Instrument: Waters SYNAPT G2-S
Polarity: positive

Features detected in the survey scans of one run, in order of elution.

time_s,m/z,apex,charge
550,441.283,2.0e3,-
550,207.211,1.3e3,-
550,245.190,1.3e3,-
550,349.214,1.2e3,-
554,433.293,6.3e3,-
554,482.322,6.2e3,-
554,345.241,5.5e3,-
554,415.188,5.2e3,-
554,275.237,4.4e3,-
554,280.264,4.1e3,-
554,521.344,3.1e3,-
554,267.268,2.8e3,-
554,257.226,2.6e3,-
554,663.447,2.3e3,-
554,447.308,1.9e3,-
554,249.258,1.8e3,-
554,355.226,1.3e3,-
557,407.335,5.7e3,-
557,439.304,4.6e3,-
557,374.303,4.1e3,-
557,531.386,3.8e3,-
557,391.319,3.3e3,-
557,465.378,3.3e3,-
557,424.363,2.9e3,-
557,321.220,2.9e3,-
557,293.247,2.9e3,-
557,309.279,2.8e3,-
557,401.267,2.2e3,-
557,239.149,1.9e3,-
557,296.296,1.8e3,-
557,257.190,1.7e3,-
562,329.246,5.6e3,-
562,317.245,3.9e3,-
562,299.258,3.3e3,-
562,319.284,3.1e3,-
562,663.463,3.0e3,-
562,702.535,2.8e3,-
562,353.246,2.2e3,-
562,532.388,2.2e3,-
562,445.293,1.8e3,-
562,127.113,1.6e3,-
562,393.298,1.6e3,-
562,295.262,1.3e3,-
566,467.298,5.9e3,-
566,195.123,5.7e3,-
566,415.282,5.4e3,-
566,459.308,5.3e3,-
566,331.262,5.2e3,-
566,547.360,3.1e3,-
566,421.292,2.6e3,-
566,503.334,2.5e3,-
566,368.258,2.5e3,-
566,335.237,2.4e3,-
566,419.313,2.2e3,-
566,286.220,2.2e3,-
566,435.307,2.1e3,-
566,403.282,2.1e3,-
566,394.352,2.0e3,-
566,249.221,1.8e3,-
566,323.240,1.7e3,-
566,389.303,1.6e3,-
571,378.358,5.2e3,-
571,595.344,4.4e3,-
571,433.329,3.4e3,-
571,774.558,2.6e3,-
571,521.310,2.3e3,-
571,417.297,1.6e3,-
571,704.480,1.3e3,-
574,686.502,5.2e3,-
574,554.426,4.5e3,-
574,377.230,4.3e3,-
574,340.254,3.8e3,-
574,441.261,3.5e3,-
574,730.529,3.3e3,-
574,635.413,3.2e3,-
574,384.280,2.6e3,-
574,403.318,2.1e3,-
574,471.306,1.5e3,-
574,560.379,1.2e3,-
579,565.334,5.6e3,-
579,510.400,3.7e3,-
579,373.271,3.4e3,-
579,694.509,2.6e3,-
579,376.319,2.4e3,-
579,405.298,2.4e3,-
579,343.262,2.2e3,-
579,449.323,2.2e3,-
579,695.510,1.9e3,1
579,515.356,1.8e3,-
579,535.360,1.8e3,-
579,483.329,1.7e3,-
579,350.255,1.7e3,-
579,284.814,1.4e3,-
579,705.471,1.4e3,-
583,471.328,4.8e3,-
583,422.348,4.4e3,-
583,347.292,3.7e3,-
583,349.271,3.6e3,-
583,282.222,2.8e3,-
583,287.237,2.6e3,-
583,345.278,1.7e3,-
583,236.168,1.7e3,-
583,355.261,1.7e3,-
583,417.335,1.3e3,-
583,398.298,1.1e3,-
583,701.458,1.1e3,-
586,362.303,5.6e3,-
586,313.274,3.7e3,-
586,441.296,2.2e3,-
586,453.316,2.2e3,-
586,581.366,1.9e3,-
586,467.278,1.9e3,-
586,341.018,1.8e3,-
586,479.297,1.8e3,-
591,574.395,1.5e3,-
591,339.271,1.5e3,-
591,656.505,1.3e3,-
591,337.273,8.0e2,-
595,561.377,4.4e3,-
595,353.137,2.8e3,-
595,544.384,2.4e3,1
595,736.556,2.4e3,1
595,565.314,2.0e3,-
595,325.310,1.4e3,-
595,649.425,1.4e3,-
595,351.271,1.2e3,-
595,607.416,1.1e3,-
595,177.114,1.0e3,-
595,359.293,9.6e2,-
595,228.233,7.1e2,-
600,519.366,3.5e3,-
600,523.326,3.4e3,-
600,359.105,3.2e3,-
600,144.102,3.1e3,-
600,395.294,2.9e3,-
600,323.183,2.2e3,-
600,602.424,2.2e3,1
600,361.309,2.0e3,-
600,672.488,1.7e3,-
600,491.372,1.7e3,-
600,373.310,1.6e3,-
600,469.351,1.5e3,-
600,511.303,1.5e3,-
600,258.279,1.2e3,-
600,375.324,1.2e3,-
600,447.345,1.2e3,-
600,493.387,1.2e3,-
600,619.426,1.0e3,-
600,634.438,8.8e2,-
600,361.147,6.6e2,-
603,166.084,6.5e3,-
603,691.509,6.2e3,-
603,687.477,6.2e3,1
603,509.344,5.4e3,-
603,507.365,5.4e3,1
603,521.343,5.0e3,-
603,505.349,4.7e3,-
603,661.464,4.6e3,1
603,635.411,4.4e3,1
603,647.449,3.6e3,-
603,521.380,3.2e3,-
603,579.386,3.2e3,-
603,646.452,3.1e3,-
603,663.478,3.1e3,-
603,685.464,3.1e3,1
603,477.355,2.7e3,-
603,463.339,2.6e3,-
603,495.365,2.5e3,-
603,631.267,2.5e3,-
603,559.398,2.5e3,-
603,671.482,2.4e3,-
603,675.515,2.4e3,-
603,451.043,2.4e3,-
603,537.338,2.4e3,-
603,703.472,2.3e3,-
603,551.354,2.3e3,-
603,623.353,2.1e3,-
603,588.409,2.1e3,-
603,589.410,2.1e3,-
603,647.484,2.0e3,-
603,558.398,2.0e3,-
603,563.391,2.0e3,-
603,703.544,2.0e3,-
603,351.213,2.0e3,-
603,337.105,2.0e3,-
603,664.446,1.8e3,-
603,669.472,1.7e3,-
603,616.442,1.7e3,-
603,677.463,1.7e3,-
603,493.313,1.7e3,-
603,507.329,1.7e3,-
603,411.051,1.6e3,-
603,659.448,1.6e3,-
603,655.491,1.6e3,-
603,587.390,1.6e3,-
603,673.501,1.5e3,-
603,483.368,1.5e3,-
603,114.066,1.4e3,-
603,479.370,1.4e3,-
603,491.334,1.4e3,-
